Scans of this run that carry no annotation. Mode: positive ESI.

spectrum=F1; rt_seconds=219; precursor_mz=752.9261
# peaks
215.139[100]
316.189[18]
453.245[22]
489.237[19]
635.350[24]
636.350[16]
638.352[16]
653.362[80]
654.364[31]
751.365[46]

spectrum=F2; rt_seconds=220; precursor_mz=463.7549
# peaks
169.133[10]
197.129[18]
209.093[8]
227.102[7]
245.114[100]
246.117[16]
342.184[20]
358.206[6]
427.268[8]
455.263[21]

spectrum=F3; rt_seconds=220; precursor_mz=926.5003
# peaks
197.126[16]
215.141[15]
373.172[16]
441.256[16]
554.329[18]
682.391[63]
683.408[24]
684.391[15]
827.422[15]
926.499[100]

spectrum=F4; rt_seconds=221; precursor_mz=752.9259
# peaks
215.140[100]
316.187[16]
453.247[19]
635.353[19]
636.346[15]
638.349[13]
653.364[99]
654.367[28]
689.433[9]
751.370[22]

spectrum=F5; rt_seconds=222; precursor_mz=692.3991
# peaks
209.093[15]
215.139[100]
229.155[56]
244.129[43]
251.152[25]
272.160[35]
280.165[25]
393.250[24]
421.245[17]
478.268[24]

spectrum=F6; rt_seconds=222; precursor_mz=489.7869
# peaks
116.069[13]
173.129[42]
201.123[19]
226.118[35]
229.154[100]
326.207[87]
327.213[15]
340.161[47]
425.252[20]
453.247[22]

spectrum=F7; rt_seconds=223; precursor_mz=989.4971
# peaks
212.104[16]
229.156[46]
230.114[8]
440.251[100]
441.252[31]
442.252[7]
530.299[18]
531.297[6]
550.252[7]
989.495[27]

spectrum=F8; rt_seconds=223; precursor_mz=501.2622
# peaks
173.129[6]
183.092[12]
184.075[39]
185.079[5]
188.070[5]
215.137[5]
229.097[100]
230.111[30]
257.091[6]
283.147[5]

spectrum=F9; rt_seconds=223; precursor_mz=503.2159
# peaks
130.064[10]
173.126[13]
183.091[35]
183.145[10]
184.076[59]
188.071[14]
229.096[100]
229.153[10]
230.109[16]
257.091[10]

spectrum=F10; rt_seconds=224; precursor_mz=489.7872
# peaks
116.070[22]
173.129[61]
201.126[17]
226.116[23]
229.154[100]
230.157[13]
326.207[70]
340.161[36]
341.155[13]
453.244[31]

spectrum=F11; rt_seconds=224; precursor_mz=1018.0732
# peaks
229.156[15]
230.109[7]
230.156[9]
530.300[100]
531.304[35]
532.305[9]
552.286[7]
755.927[6]
817.404[6]
1016.470[9]

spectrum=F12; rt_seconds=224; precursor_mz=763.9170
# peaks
215.141[100]
216.141[15]
229.155[30]
230.114[18]
326.211[12]
341.182[15]
344.179[19]
530.288[19]
653.365[32]
654.369[14]

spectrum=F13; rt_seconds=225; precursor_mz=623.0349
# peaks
217.133[25]
229.155[13]
245.128[21]
393.972[21]
455.984[18]
475.989[18]
477.988[38]
540.005[94]
558.015[23]
623.029[100]

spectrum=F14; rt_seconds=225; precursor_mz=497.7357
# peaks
116.070[100]
136.074[66]
229.153[14]
233.126[26]
245.112[9]
261.128[17]
279.133[9]
358.133[15]
359.120[14]
376.184[12]

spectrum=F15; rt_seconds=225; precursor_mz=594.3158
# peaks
215.142[11]
229.156[10]
230.114[12]
244.129[24]
245.112[100]
246.116[16]
317.147[10]
318.130[15]
326.207[12]
583.324[20]

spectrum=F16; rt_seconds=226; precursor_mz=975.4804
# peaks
326.206[100]
327.205[18]
342.189[11]
428.216[15]
453.245[12]
650.282[17]
651.279[13]
653.361[65]
654.366[25]
975.481[40]

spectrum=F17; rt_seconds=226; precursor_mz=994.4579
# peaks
261.123[47]
376.185[100]
377.187[28]
489.268[23]
506.193[19]
618.288[24]
619.272[54]
620.275[19]
879.391[20]
994.444[41]

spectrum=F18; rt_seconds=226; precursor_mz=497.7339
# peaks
116.070[100]
136.075[56]
230.075[11]
230.112[13]
233.128[29]
248.089[11]
261.125[31]
358.134[15]
359.119[38]
489.162[12]

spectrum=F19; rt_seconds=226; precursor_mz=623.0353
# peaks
217.133[10]
393.970[14]
415.971[10]
455.987[16]
475.992[19]
477.988[33]
540.006[77]
541.008[9]
558.014[22]
623.030[100]

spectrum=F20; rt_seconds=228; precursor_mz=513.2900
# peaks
171.149[21]
199.144[10]
227.103[6]
245.113[100]
246.116[11]
342.181[14]
427.270[6]
455.265[20]
456.267[6]
472.292[9]

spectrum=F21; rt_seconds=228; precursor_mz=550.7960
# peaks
136.077[11]
213.088[8]
217.132[7]
230.113[100]
231.117[11]
235.144[15]
245.130[7]
263.139[8]
337.223[20]
365.218[19]

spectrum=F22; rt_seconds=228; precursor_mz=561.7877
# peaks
136.075[35]
213.088[11]
217.133[38]
230.113[100]
231.116[12]
235.143[48]
245.126[23]
263.140[21]
337.223[18]
365.220[8]

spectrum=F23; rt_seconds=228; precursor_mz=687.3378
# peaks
189.086[6]
212.103[16]
213.123[18]
217.081[9]
229.154[100]
230.115[13]
230.157[7]
288.119[13]
440.252[32]
619.265[5]

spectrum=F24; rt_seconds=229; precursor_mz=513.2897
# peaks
171.149[21]
199.144[11]
245.113[100]
246.117[12]
342.181[14]
427.270[7]
455.265[22]
456.269[6]
472.291[10]
486.271[6]

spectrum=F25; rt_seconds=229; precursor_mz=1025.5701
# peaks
373.172[6]
583.324[9]
653.401[6]
781.460[32]
782.463[16]
783.465[4]
827.429[62]
828.433[29]
829.435[8]
1025.567[100]

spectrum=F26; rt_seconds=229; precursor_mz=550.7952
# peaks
136.076[8]
183.149[6]
213.088[9]
217.134[7]
230.114[100]
231.116[10]
235.144[14]
263.139[8]
337.224[19]
365.219[20]

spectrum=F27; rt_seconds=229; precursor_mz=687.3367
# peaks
212.103[14]
217.081[13]
229.154[100]
230.158[16]
288.117[12]
343.199[5]
440.248[39]
441.253[11]
619.271[4]
647.304[4]

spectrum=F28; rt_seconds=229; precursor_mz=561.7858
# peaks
136.076[48]
213.087[12]
217.132[37]
230.114[100]
231.113[11]
235.143[66]
245.123[20]
263.138[26]
365.220[11]
430.720[12]

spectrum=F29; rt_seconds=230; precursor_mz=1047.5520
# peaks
203.104[7]
215.140[12]
229.154[18]
323.106[7]
323.167[8]
326.210[8]
428.212[14]
440.261[6]
1044.517[9]
1047.550[100]

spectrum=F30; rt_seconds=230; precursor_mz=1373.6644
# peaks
229.151[4]
440.244[8]
553.333[6]
697.361[4]
755.404[4]
803.305[4]
916.415[4]
934.406[20]
936.438[4]
1373.662[100]

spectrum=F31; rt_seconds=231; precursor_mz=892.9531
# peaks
230.118[8]
244.128[11]
323.171[10]
331.159[6]
428.214[100]
429.220[24]
575.281[6]
684.355[13]
685.352[7]
706.328[6]

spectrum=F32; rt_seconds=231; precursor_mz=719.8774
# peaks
229.154[42]
230.114[21]
230.158[15]
323.172[14]
331.158[17]
341.179[14]
360.190[18]
428.214[100]
429.212[30]
440.253[17]

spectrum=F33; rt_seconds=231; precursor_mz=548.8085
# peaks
136.075[11]
183.149[7]
213.086[9]
217.134[8]
230.114[100]
231.116[11]
235.144[17]
263.139[11]
337.222[20]
365.217[22]

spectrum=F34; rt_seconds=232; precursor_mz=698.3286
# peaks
216.138[12]
217.083[35]
229.153[100]
230.119[28]
230.152[17]
244.135[14]
288.120[13]
440.244[32]
695.336[14]
698.339[11]

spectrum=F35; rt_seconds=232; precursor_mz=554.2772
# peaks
136.076[27]
183.147[10]
217.135[13]
230.114[100]
231.115[30]
235.145[18]
252.134[10]
263.138[11]
337.223[24]
365.219[18]

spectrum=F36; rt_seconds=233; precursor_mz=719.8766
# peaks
229.154[30]
230.114[39]
230.160[17]
244.129[17]
323.168[17]
331.160[20]
401.205[16]
428.209[100]
429.212[16]
718.303[17]

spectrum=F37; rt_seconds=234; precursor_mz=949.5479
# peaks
213.124[100]
214.125[14]
244.128[6]
312.191[8]
341.182[8]
440.244[7]
514.288[5]
516.282[6]
653.368[12]
947.506[5]

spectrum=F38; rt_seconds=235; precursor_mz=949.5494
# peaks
213.124[100]
214.123[11]
230.112[13]
383.224[6]
653.353[10]
684.352[5]
791.760[6]
946.449[6]
946.501[5]

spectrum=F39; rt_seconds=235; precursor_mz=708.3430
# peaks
212.097[18]
229.153[100]
230.114[13]
244.130[18]
245.133[10]
259.090[21]
330.129[12]
440.247[40]
441.245[10]
647.305[11]

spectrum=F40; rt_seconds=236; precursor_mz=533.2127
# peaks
104.054[9]
110.072[10]
146.026[77]
155.080[6]
211.144[8]
215.134[8]
229.064[19]
229.154[100]
230.158[14]
277.068[8]

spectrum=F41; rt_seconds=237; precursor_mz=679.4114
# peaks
212.107[14]
213.122[61]
229.154[100]
230.112[20]
230.157[12]
244.129[15]
270.106[13]
341.180[29]
440.249[16]
534.227[11]

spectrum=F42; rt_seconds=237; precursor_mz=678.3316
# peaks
212.100[27]
213.122[93]
215.140[20]
229.154[100]
230.114[28]
244.132[22]
270.106[23]
341.182[65]
440.246[26]
647.305[25]

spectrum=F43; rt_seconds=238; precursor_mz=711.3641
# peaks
213.120[16]
229.153[100]
230.113[33]
244.131[14]
323.167[16]
331.159[26]
428.211[58]
429.221[18]
440.248[47]
441.248[17]

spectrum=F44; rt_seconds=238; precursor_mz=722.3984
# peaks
212.103[57]
213.094[15]
215.138[32]
217.131[20]
229.153[100]
244.131[37]
245.129[20]
428.216[31]
440.248[24]
722.403[92]

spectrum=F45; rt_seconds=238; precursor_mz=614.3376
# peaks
116.067[11]
229.156[22]
230.111[15]
239.083[15]
244.134[11]
287.150[100]
288.151[15]
341.181[12]
388.185[9]
612.352[10]

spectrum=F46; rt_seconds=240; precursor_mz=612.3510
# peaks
217.130[16]
227.101[11]
229.152[14]
230.115[14]
244.123[10]
245.120[13]
259.154[49]
260.152[14]
287.149[100]
288.151[30]

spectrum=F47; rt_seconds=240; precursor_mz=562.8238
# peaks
171.149[51]
199.108[36]
199.144[37]
227.102[62]
245.115[20]
326.171[15]
342.181[20]
344.182[100]
345.184[20]
455.266[29]

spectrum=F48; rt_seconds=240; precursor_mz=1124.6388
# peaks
472.239[6]
583.324[6]
653.403[3]
781.460[23]
782.461[13]
783.466[4]
926.498[41]
927.499[20]
928.501[7]
1124.635[100]

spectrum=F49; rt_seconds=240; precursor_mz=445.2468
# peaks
136.076[100]
155.080[20]
217.134[37]
229.155[73]
230.155[12]
235.144[61]
245.128[42]
286.177[30]
383.229[43]
399.202[23]

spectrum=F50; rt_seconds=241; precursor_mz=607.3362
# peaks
116.069[10]
183.147[9]
211.145[8]
230.114[100]
231.116[14]
244.131[9]
326.209[9]
337.222[11]
338.223[9]
365.215[11]

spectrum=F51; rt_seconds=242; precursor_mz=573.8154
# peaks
171.149[61]
199.107[10]
199.143[56]
227.101[16]
230.113[13]
344.181[40]
426.217[17]
474.743[100]
475.245[62]
475.747[17]

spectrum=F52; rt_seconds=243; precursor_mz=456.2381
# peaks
136.076[100]
155.081[9]
156.081[10]
229.152[15]
235.141[53]
239.121[8]
325.123[9]
340.137[12]
383.241[9]
399.211[9]

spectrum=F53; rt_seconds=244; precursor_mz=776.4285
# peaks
230.113[7]
245.113[100]
246.114[11]
331.162[5]
344.183[6]
583.321[11]
627.353[6]
707.404[7]
725.419[34]
726.422[8]

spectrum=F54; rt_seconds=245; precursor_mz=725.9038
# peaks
229.154[12]
230.114[13]
242.152[6]
245.113[100]
246.116[11]
247.109[6]
583.326[16]
624.375[15]
625.379[15]
723.408[5]

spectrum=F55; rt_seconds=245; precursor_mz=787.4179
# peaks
213.124[30]
230.113[42]
245.112[100]
246.116[12]
331.162[35]
527.284[14]
583.314[17]
725.411[33]
785.362[12]
787.424[12]

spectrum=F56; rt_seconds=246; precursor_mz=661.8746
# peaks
245.113[100]
246.115[13]
397.244[7]
496.313[10]
583.322[9]

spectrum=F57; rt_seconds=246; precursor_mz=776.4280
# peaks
230.113[14]
245.113[100]
246.115[16]
296.196[5]
331.161[7]
583.324[12]
626.342[6]
707.414[8]
725.422[23]
726.421[14]

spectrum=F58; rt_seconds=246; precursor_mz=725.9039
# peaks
230.111[5]
244.130[6]
245.113[100]
246.116[15]
395.276[5]
525.311[6]
583.321[17]
606.361[7]
624.372[26]
625.371[10]

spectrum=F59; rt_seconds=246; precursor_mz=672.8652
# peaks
199.105[10]
229.159[16]
245.112[100]
246.117[23]
298.177[11]
397.244[24]
473.275[52]
474.276[23]
496.309[17]
672.860[15]

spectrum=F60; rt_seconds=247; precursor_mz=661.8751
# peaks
245.113[100]
246.117[11]
397.244[6]
496.313[9]
583.322[14]

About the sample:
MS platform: maXis
Setting: bioreactor
Time: 12 h
Treatment: Cholic acid
Study: Bile Acid Bioreactor Samples
MassIVE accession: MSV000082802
